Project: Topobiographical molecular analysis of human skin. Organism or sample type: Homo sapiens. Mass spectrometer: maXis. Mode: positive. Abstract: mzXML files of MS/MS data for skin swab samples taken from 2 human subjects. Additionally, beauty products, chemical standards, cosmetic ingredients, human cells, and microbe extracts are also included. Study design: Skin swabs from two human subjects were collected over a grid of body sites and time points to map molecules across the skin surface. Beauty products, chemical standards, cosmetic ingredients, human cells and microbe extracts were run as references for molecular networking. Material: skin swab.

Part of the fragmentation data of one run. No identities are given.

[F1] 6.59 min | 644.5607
133.0860/282, 134.0907/78, 177.1119/276, 219.1245/102, 221.1402/255, 257.2454/334, 265.1617/174, 283.1753/78, 301.2731/215, 353.2186/77, 365.1319/107, 397.2423/78, 459.2802/156, 627.4685/1000, 628.4724/302, 629.4742/94, 641.4764/121, 642.4969/201

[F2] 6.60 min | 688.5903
131.0716/368, 133.0852/538, 134.0914/274, 177.1144/410, 178.1208/299, 183.2089/256, 213.2310/239, 221.1412/350, 239.1631/274, 271.2571/299, 283.1725/445, 346.2537/291, 365.1320/248, 503.3089/496, 671.4933/573, 672.4992/385, 685.5143/1000, 686.5149/359

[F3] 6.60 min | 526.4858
133.0863/308, 177.1126/497, 221.1389/85, 265.1675/128, 271.2640/90, 315.2890/103, 316.2952/79, 327.2025/523, 328.2048/79, 353.2170/126, 397.2412/85, 425.2279/92, 428.2573/88, 428.7577/85, 494.3053/126, 505.8008/85, 509.4029/1000, 510.4093/431

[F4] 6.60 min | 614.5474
125.0568/44, 133.0853/99, 161.1163/46, 177.1114/96, 221.1353/125, 231.1947/40, 239.1477/44, 265.1618/56, 271.2616/91, 309.1902/66, 315.2909/62, 337.1049/56, 377.3221/36, 415.2544/173, 553.4320/40, 597.4572/1000, 598.4599/297, 599.4597/102

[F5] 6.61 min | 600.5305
117.0491/60, 127.1041/83, 133.0380/226, 134.0419/65, 177.0495/167, 221.0606/136, 257.1552/175, 265.0717/132, 301.1660/80, 365.0060/195, 366.0134/90, 415.1073/225, 416.1130/79, 583.2338/1000, 584.2360/327, 585.2341/89, 597.2441/116, 598.2490/145

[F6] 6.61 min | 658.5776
133.0390/178, 177.0507/188, 221.0564/92, 233.0798/71, 265.0709/130, 271.1694/94, 309.0800/94, 315.1779/100, 317.1859/69, 365.0018/80, 371.0846/80, 441.1049/92, 459.1194/163, 460.1396/75, 561.1929/75, 641.2593/1000, 642.2591/393, 643.2599/123

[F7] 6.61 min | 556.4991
117.0477/54, 133.0379/226, 163.0187/74, 177.0485/192, 213.1434/61, 221.0597/115, 257.1548/90, 265.0678/101, 301.1669/101, 309.0810/72, 327.0854/53, 371.0961/274, 372.0968/124, 539.2247/1000, 540.2274/454, 541.2278/95, 550.1974/57, 553.2390/70

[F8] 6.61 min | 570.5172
117.0476/34, 127.1023/30, 133.0376/85, 177.0478/143, 179.0595/33, 221.0592/96, 227.1538/34, 265.0736/73, 271.1668/79, 283.0742/74, 315.1767/86, 353.0945/50, 371.0952/314, 372.0971/87, 465.2095/31, 553.2341/1000, 554.2358/353, 555.2375/93

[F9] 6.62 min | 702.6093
133.0378/291, 175.0347/97, 177.0472/190, 179.0648/97, 183.1451/131, 221.0581/81, 265.0716/138, 309.0800/79, 353.0949/92, 365.0066/440, 503.1213/185, 509.2171/74, 605.2057/330, 606.2146/81, 641.2665/88, 685.2653/1000, 686.2741/183, 699.1889/81

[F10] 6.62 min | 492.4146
133.0383/170, 134.0390/62, 177.0461/99, 183.1445/55, 221.0594/68, 271.1605/83, 384.0995/111, 395.0878/86, 396.0866/66, 439.6699/58, 483.6794/1000, 484.1796/423, 484.6794/163, 485.1798/67, 486.1564/463, 486.6604/264, 489.1410/67, 489.1946/68

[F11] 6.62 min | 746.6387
133.0384/147, 177.0497/271, 183.1375/98, 232.0461/78, 271.1644/88, 277.1290/75, 309.0872/109, 353.0919/121, 382.1131/75, 397.1008/83, 403.2005/75, 415.1019/93, 485.1216/85, 496.4501/75, 547.1372/90, 649.2266/119, 729.2765/1000, 730.2763/359

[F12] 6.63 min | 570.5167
113.0923/43, 131.0221/36, 133.0379/111, 161.0566/40, 177.0495/149, 221.0599/110, 265.0735/111, 271.1672/129, 272.1665/35, 283.0774/42, 315.1779/128, 327.0857/40, 371.0966/337, 372.0966/66, 421.1983/33, 553.2339/1000, 554.2391/264, 555.2361/135

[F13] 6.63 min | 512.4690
133.0388/274, 169.1371/54, 177.0489/151, 178.0522/49, 213.1469/97, 221.0593/110, 257.1548/114, 258.1601/46, 265.0718/63, 301.1648/95, 327.0834/197, 328.0874/73, 406.1065/57, 495.2142/1000, 496.2165/339, 497.2182/61, 505.6827/44, 510.2268/49

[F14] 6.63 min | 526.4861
133.0389/106, 177.0486/103, 221.0587/81, 227.1550/50, 265.0681/40, 271.1688/41, 283.0753/48, 309.0787/40, 315.1748/75, 327.0843/317, 328.0915/74, 337.1530/27, 421.2091/38, 465.2092/27, 509.2226/1000, 510.2278/312, 511.2262/44, 512.2388/27

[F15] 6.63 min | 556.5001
133.0377/448, 135.0546/114, 161.0665/117, 177.0507/512, 221.0628/444, 257.1515/207, 267.0760/117, 315.1760/117, 327.0848/142, 371.0992/244, 373.1035/120, 459.1214/139, 539.2245/1000, 540.2230/398, 549.6961/117, 550.1910/120, 553.2281/225, 554.2345/250

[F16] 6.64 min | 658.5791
133.0391/182, 177.0499/129, 183.1478/186, 221.0564/156, 265.0711/123, 271.1692/117, 309.0791/65, 315.1835/63, 316.1808/71, 331.0618/59, 371.1070/73, 459.1161/313, 460.1165/109, 597.2444/61, 641.2539/1000, 642.2598/453, 643.2642/243, 651.5447/65

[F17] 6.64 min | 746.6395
89.0267/207, 117.0493/267, 133.0399/355, 183.1458/263, 221.0578/360, 265.0698/171, 271.1645/212, 309.0815/175, 441.1132/221, 486.1444/171, 547.1401/235, 631.2158/184, 649.2170/442, 650.2238/161, 729.2786/1000, 730.2825/553, 731.2808/157, 745.1086/157

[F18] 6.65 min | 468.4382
133.0862/250, 177.1118/280, 221.1381/142, 239.1497/76, 257.2462/178, 265.1642/101, 283.1736/317, 284.1805/129, 301.2749/89, 302.2751/52, 362.2205/122, 362.7245/76, 370.7277/74, 451.3628/1000, 452.3655/313, 453.3633/68, 462.3389/67, 465.3767/55

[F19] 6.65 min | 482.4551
133.0856/176, 134.0914/27, 177.1128/114, 183.2105/42, 221.1373/60, 227.2366/26, 239.1482/49, 265.1659/25, 271.2630/61, 283.1761/535, 284.1786/71, 309.1976/26, 315.2901/65, 421.3532/30, 451.2840/26, 465.3790/1000, 466.3812/236, 467.3901/42

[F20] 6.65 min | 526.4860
133.0856/119, 177.1124/115, 178.1159/40, 183.2121/49, 221.1370/119, 227.2362/44, 239.1482/32, 265.1623/63, 271.2656/83, 283.1732/66, 309.1949/40, 315.2885/73, 327.2009/370, 328.2033/87, 465.3834/34, 509.4052/1000, 510.4066/303, 511.4076/87

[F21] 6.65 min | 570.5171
133.0864/179, 177.1123/238, 178.1139/59, 221.1422/94, 265.1623/93, 271.2637/88, 309.1934/73, 315.2901/53, 327.2007/51, 353.2179/49, 359.3181/46, 371.2284/216, 372.2328/105, 509.4073/87, 553.4303/1000, 554.4324/444, 555.4376/104, 568.4401/49

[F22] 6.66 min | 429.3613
127.1452/316, 133.0852/1000, 134.0876/386, 144.0739/377, 146.0942/368, 155.0975/360, 163.0230/439, 166.0918/474, 177.1100/658, 189.0423/316, 210.1188/430, 221.1353/448, 232.1321/483, 254.1463/368, 318.1968/763, 329.1875/605, 329.6895/404, 420.2921/360

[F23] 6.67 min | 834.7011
102.0486/132, 133.0860/566, 177.1131/340, 283.1696/132, 311.2028/179, 315.2857/193, 324.2005/127, 353.2175/288, 397.2424/137, 509.4395/175, 547.3351/132, 635.3752/293, 636.3894/170, 737.5053/547, 738.5121/179, 817.5870/1000, 818.5902/665, 819.5890/142

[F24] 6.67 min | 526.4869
133.0857/172, 177.1104/118, 183.2122/36, 199.1261/30, 221.1382/108, 239.1543/56, 265.1661/38, 271.2636/98, 283.1763/55, 315.2899/91, 316.2934/41, 327.2011/464, 328.2023/50, 403.3461/35, 421.3546/36, 509.4057/1000, 510.4076/292, 511.4118/64

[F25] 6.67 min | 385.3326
102.0667/280, 111.0791/320, 117.0897/347, 133.0824/1000, 141.1610/320, 145.0171/413, 163.0302/520, 177.1098/600, 180.9341/333, 221.1408/733, 233.0712/320, 245.1182/307, 265.1544/320, 324.3401/293, 336.9969/293, 362.2383/333, 365.1388/320, 372.7727/307

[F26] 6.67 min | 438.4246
133.0861/274, 151.0952/49, 177.1129/161, 199.1220/36, 221.1365/44, 227.2369/41, 239.1485/582, 240.1517/167, 269.9529/36, 271.2666/75, 277.2502/34, 315.2802/60, 316.2996/33, 406.7596/75, 421.3521/1000, 421.4303/51, 422.3537/231, 423.3560/62

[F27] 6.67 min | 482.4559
133.0849/180, 177.1109/153, 178.1115/45, 183.2098/62, 221.1406/58, 222.1437/27, 227.2411/25, 239.1506/28, 271.2603/63, 272.2674/28, 283.1748/403, 284.1802/67, 315.2910/56, 316.2856/27, 450.2851/33, 465.3777/1000, 466.3805/202, 467.3806/54

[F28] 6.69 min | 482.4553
127.1479/25, 133.0855/180, 175.0959/27, 177.1111/190, 199.1256/26, 221.1390/65, 227.2358/27, 239.1496/26, 265.1646/69, 271.2639/50, 283.1748/582, 284.1790/116, 315.2881/74, 377.3165/23, 465.3017/27, 465.3787/1000, 466.3806/214, 467.3798/122

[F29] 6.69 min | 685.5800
133.0854/1000, 175.0948/172, 177.1133/855, 178.1171/199, 183.2085/367, 221.1362/548, 227.2374/176, 265.1658/534, 271.2633/312, 272.2672/149, 315.2916/507, 316.2956/163, 353.2167/512, 359.3134/172, 415.2532/186, 459.2787/217, 503.3026/647, 597.4567/158

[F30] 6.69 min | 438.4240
127.1465/54, 133.0860/382, 151.0971/45, 177.1132/186, 178.1091/39, 183.2096/72, 199.1264/54, 221.1353/57, 227.2347/49, 239.1481/931, 240.1528/120, 271.2630/45, 315.2927/58, 377.3277/53, 378.3255/40, 421.3531/1000, 422.3563/279, 423.3545/75

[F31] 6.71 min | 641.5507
127.1495/104, 133.0853/355, 177.1113/326, 221.1378/286, 222.1446/85, 227.2379/87, 265.1640/137, 271.2631/143, 315.2902/116, 325.1989/1000, 326.2028/210, 337.1052/827, 338.1063/183, 341.1740/227, 371.2273/119, 415.2522/73, 459.2780/342, 460.2770/122

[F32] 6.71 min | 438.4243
127.1483/48, 133.0858/250, 134.0877/42, 151.0927/44, 177.1116/249, 178.1190/48, 183.2093/49, 184.2136/44, 195.1206/60, 199.1267/50, 221.1403/113, 239.1486/955, 240.1530/125, 271.2667/67, 315.2913/56, 421.3529/1000, 422.3560/269, 423.3546/90

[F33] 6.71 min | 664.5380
131.0386/38, 163.0756/104, 167.0508/38, 269.1241/41, 303.2150/58, 325.2001/913, 343.1530/50, 365.1382/1000, 366.1380/159, 367.1409/49, 453.2739/41, 494.3072/47, 643.4872/129, 644.4957/76, 645.5073/47, 660.5239/52, 661.5207/134, 663.0314/39

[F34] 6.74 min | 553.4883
113.1320/174, 117.0915/109, 133.0861/894, 177.1120/672, 178.1114/114, 183.2107/398, 184.2128/133, 221.1369/337, 265.1644/286, 271.2606/245, 283.1743/190, 309.1890/277, 315.2880/269, 316.2940/104, 327.1985/106, 371.2271/1000, 372.2316/221, 373.2354/106

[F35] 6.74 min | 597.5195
113.1306/146, 117.0908/146, 133.0860/768, 161.1176/195, 177.1131/1000, 178.1158/180, 179.1216/157, 183.2091/322, 221.1366/277, 265.1624/210, 271.2633/255, 272.2654/154, 283.1721/255, 315.2912/266, 327.2010/150, 353.2152/247, 371.2279/180, 415.2558/982

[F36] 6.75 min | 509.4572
113.1344/80, 127.1465/101, 133.0849/734, 177.1130/389, 178.1140/78, 183.2079/151, 184.2112/74, 221.1369/246, 227.2386/65, 271.2612/106, 272.2694/69, 283.1751/218, 315.2907/184, 316.3059/73, 327.2037/1000, 328.2013/175, 465.3774/61, 507.3226/63

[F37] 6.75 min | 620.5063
163.0712/286, 188.1124/310, 212.1349/334, 253.1548/345, 293.1606/274, 307.1965/274, 310.2076/274, 331.2044/298, 337.1105/298, 353.2773/298, 503.1737/286, 524.8220/310, 566.4017/310, 600.4699/357, 601.4720/298, 616.4817/345, 617.4068/369, 617.4890/1000

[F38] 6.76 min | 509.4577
113.1315/47, 117.0910/87, 127.1502/55, 133.0859/807, 141.1618/68, 177.1120/565, 183.2083/151, 221.1388/220, 239.1494/108, 265.1640/52, 271.2607/131, 283.1754/103, 309.1920/99, 315.2884/160, 316.2932/62, 327.2007/1000, 328.2060/207, 465.3806/67

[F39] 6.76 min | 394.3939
109.1058/17, 127.1476/49, 133.0857/126, 134.0907/29, 151.0957/45, 162.0042/17, 175.0907/16, 177.1154/85, 183.2120/42, 189.0462/18, 195.1230/1000, 196.1252/96, 205.0115/16, 268.0652/17, 296.1777/18, 377.3253/528, 378.3300/148, 379.3305/47

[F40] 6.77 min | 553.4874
117.0882/131, 133.0863/735, 134.0922/191, 161.1121/163, 177.1104/629, 183.2109/127, 221.1395/516, 265.1645/170, 271.2657/131, 309.1866/230, 315.2843/258, 327.1992/177, 371.2289/1000, 372.2341/254, 421.3457/102, 509.3952/99, 537.3441/120, 551.3692/102

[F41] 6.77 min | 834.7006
108.8671/133, 133.0849/352, 177.1118/388, 221.1447/204, 222.1599/168, 239.1477/128, 265.1643/174, 271.2606/133, 309.1931/189, 315.2867/322, 321.2507/138, 355.2233/158, 487.5849/143, 536.2569/133, 817.5827/1000, 818.5859/587, 819.5858/250, 831.5185/143

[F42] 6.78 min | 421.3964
97.1051/42, 125.1302/33, 133.0853/519, 151.0913/50, 166.0887/33, 177.1108/66, 181.1912/33, 183.2085/54, 185.2169/33, 195.1228/81, 227.2330/70, 239.1485/1000, 240.1528/91, 241.1544/45, 263.1886/34, 274.0323/39, 377.3268/62, 378.3522/37

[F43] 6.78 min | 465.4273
127.1473/59, 133.0860/449, 177.1146/346, 183.2086/118, 195.1215/129, 221.1362/75, 239.1431/56, 241.1535/48, 271.2677/88, 283.1751/1000, 284.1798/219, 375.9892/54, 383.2017/50, 416.3317/48, 417.3221/52, 421.3529/54, 431.7535/61, 463.3059/65

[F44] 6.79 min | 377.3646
105.0327/57, 107.0675/103, 113.1372/86, 125.1335/76, 133.0864/314, 134.0846/59, 139.1394/50, 163.0779/52, 167.0021/50, 177.1152/214, 178.1160/46, 185.2223/50, 190.9701/46, 195.1238/1000, 196.1247/168, 227.2293/48, 289.1611/50, 318.2077/52

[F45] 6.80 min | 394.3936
107.0693/17, 125.1291/19, 127.1500/14, 133.0869/169, 151.0959/33, 177.1139/77, 179.1230/18, 183.2101/39, 195.1229/1000, 196.1261/96, 227.2367/12, 289.2705/12, 315.2911/14, 333.2952/19, 377.3266/659, 378.3302/161, 379.3360/45, 392.3119/37

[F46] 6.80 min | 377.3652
99.1157/55, 107.0688/90, 108.0725/59, 133.0854/364, 151.0951/204, 156.1020/57, 177.1115/268, 183.2100/80, 184.2211/47, 195.1225/1000, 196.1277/96, 250.1431/49, 263.0725/47, 271.2635/78, 301.1702/49, 309.9663/47, 315.2868/47, 331.8816/51

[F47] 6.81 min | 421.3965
112.9287/68, 125.1414/65, 131.0773/79, 133.0860/459, 134.0969/79, 151.0960/281, 177.1154/255, 183.2091/187, 195.1252/130, 239.1482/1000, 240.1544/108, 259.1786/65, 271.2660/82, 273.1082/113, 321.1617/76, 337.1042/122, 359.7455/71, 419.2855/71

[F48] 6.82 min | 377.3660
103.0514/70, 113.1296/61, 127.1467/64, 133.0854/521, 141.1642/61, 143.0859/64, 149.0640/84, 150.0658/73, 151.0946/105, 165.1114/70, 177.1124/256, 183.2117/110, 195.1226/1000, 196.1213/113, 218.7800/61, 248.2005/61, 347.6798/70, 349.7701/64

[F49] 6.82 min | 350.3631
113.1372/65, 113.8688/32, 127.1511/41, 133.0857/239, 141.1647/33, 151.0977/1000, 152.0990/84, 153.1035/65, 154.0447/35, 183.2086/35, 257.0260/32, 263.1371/33, 295.2172/36, 312.0351/35, 331.3098/33, 333.2983/437, 334.3037/92, 335.3098/53

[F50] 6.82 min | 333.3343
91.0564/49, 105.0335/230, 106.0368/57, 119.0804/46, 127.1489/44, 133.0885/55, 143.0122/38, 149.0591/1000, 150.0658/131, 151.0709/57, 151.0952/220, 195.1359/44, 225.1244/51, 236.8750/38, 313.8992/44, 319.3047/44, 330.7527/49

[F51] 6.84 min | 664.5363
123.0794/338, 134.0895/366, 177.1118/324, 179.1045/352, 184.0775/408, 210.1216/380, 212.0367/394, 296.1881/338, 310.1449/338, 325.1983/634, 337.0956/535, 364.1902/366, 365.1336/1000, 397.2537/324, 417.1801/380, 441.8716/394, 660.5057/619, 662.5379/408

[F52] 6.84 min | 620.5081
105.0327/561, 113.1423/610, 133.0835/586, 163.0790/537, 226.1577/537, 233.0746/512, 243.1584/512, 289.2693/1000, 309.1723/488, 316.2566/561, 318.2080/683, 331.1831/488, 337.1029/586, 403.2439/537, 430.0161/586, 534.3253/512, 600.4542/952, 618.7932/586

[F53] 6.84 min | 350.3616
113.1280/76, 127.1485/67, 133.0855/273, 141.0361/76, 151.0965/1000, 152.1009/203, 163.0739/67, 183.2139/103, 198.1581/70, 227.2383/64, 252.1502/61, 289.1882/82, 305.1721/73, 325.9037/73, 333.3004/455, 334.3012/76, 335.3014/61, 348.1581/73

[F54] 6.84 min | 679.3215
219.0653/18, 227.1245/20, 233.0685/21, 299.2619/21, 337.1053/410, 337.1500/21, 338.1065/110, 341.2114/19, 364.2130/22, 365.1359/1000, 366.1410/179, 367.1438/55, 367.2090/24, 475.3832/20, 527.0156/20, 633.4364/21, 635.3744/19, 677.4719/64

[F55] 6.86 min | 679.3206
189.0449/25, 197.0067/27, 198.1358/25, 219.0418/25, 244.1827/28, 337.1058/718, 338.1075/116, 346.2430/28, 353.1993/25, 365.1368/1000, 366.1405/340, 367.1468/39, 404.2588/29, 408.0894/28, 635.4127/42, 665.4404/32, 677.4419/33, 677.4866/31

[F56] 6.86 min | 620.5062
165.1370/347, 168.1037/333, 179.0513/360, 189.0901/280, 201.0908/280, 213.1383/307, 229.1516/280, 236.0282/293, 309.1759/280, 337.1074/1000, 341.0280/333, 348.2065/307, 411.2362/293, 437.3697/320, 470.5408/293, 568.3205/320, 617.4946/333, 618.4613/413

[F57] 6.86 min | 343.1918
105.0339/402, 106.0364/50, 117.0691/44, 163.0753/1000, 164.0793/144, 165.0808/56, 173.1024/48, 195.1387/50, 213.0744/52, 227.0796/46, 281.2409/40, 314.2058/54, 324.3631/36, 340.7278/75, 341.2205/59

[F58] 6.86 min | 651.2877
119.0847/33, 169.1001/37, 173.1531/43, 194.7973/37, 223.1540/33, 311.2547/81, 337.1042/1000, 338.1074/213, 339.1133/43, 348.1248/33, 365.1398/187, 366.1499/54, 367.2663/36, 386.0835/33, 439.2260/34, 597.4579/37, 629.5796/36, 649.4003/40

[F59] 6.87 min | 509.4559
117.0900/85, 133.0862/415, 141.0881/82, 144.9326/88, 177.1124/473, 178.1164/79, 183.2098/116, 221.1374/168, 239.1487/91, 271.2688/85, 283.1740/143, 310.2082/73, 315.2872/82, 327.2001/1000, 328.2025/235, 421.3479/125, 429.3214/119, 465.3810/174

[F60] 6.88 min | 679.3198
105.0340/28, 123.1169/31, 125.0978/29, 151.0368/24, 163.0726/24, 227.2055/25, 231.0486/27, 259.8291/30, 268.0557/24, 293.1868/25, 337.1053/529, 338.1094/105, 365.1364/1000, 366.1384/185, 367.1462/49, 413.2093/25, 567.3115/28, 677.4787/155
